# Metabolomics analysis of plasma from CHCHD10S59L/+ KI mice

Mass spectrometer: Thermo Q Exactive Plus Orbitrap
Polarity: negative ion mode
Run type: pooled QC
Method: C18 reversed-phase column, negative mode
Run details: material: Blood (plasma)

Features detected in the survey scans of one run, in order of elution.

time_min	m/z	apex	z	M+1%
11.35	307.203	1.7e5	-	-
11.35	467.122	1.9e5	-	-
11.35	283.192	1.9e5	-	-
11.35	338.234	1.8e5	-	-
11.36	367.213	3.4e5	-	-
11.37	242.140	3.6e5	-	-
11.37	423.134	6.4e5	1	19
11.37	309.171	6.4e5	1	24
11.37	351.218	5.4e5	1	23
11.37	587.360	5.3e5	1	44
11.37	393.102	5.3e5	1	25
11.37	329.152	3.5e5	1	23
11.37	376.099	2.3e5	-	-
11.37	235.134	2.0e5	-	-
11.37	313.202	1.7e5	-	-
11.37	677.329	1.6e5	1	38
11.38	497.139	9.3e5	1	21
11.38	491.122	4.8e5	1	19
11.38	609.342	3.9e5	1	39
11.38	351.135	3.6e5	1	25
11.38	565.126	3.4e5	1	24
11.38	118.926	3.0e5	-	-
11.38	559.109	2.6e5	-	-
11.38	399.134	2.0e5	-	-
11.38	433.094	1.7e5	-	-
11.38	399.203	4.3e5	1	28
11.38	316.156	2.2e5	-	-
11.38	359.208	2.0e5	-	-
11.38	259.192	8.4e5	1	14
11.38	341.197	3.8e5	-	-
11.38	287.151	1.7e5	-	-
11.40	327.180	1.7e5	-	-
11.40	323.223	4.6e5	1	20
11.41	239.165	1.9e5	-	-
11.41	344.245	6.8e5	1	18
11.41	114.933	5.7e5	-	-
11.41	411.287	5.5e5	1	32
11.41	393.229	2.0e5	-	-
11.41	179.107	1.8e5	-	-
11.42	340.213	2.7e5	1	18
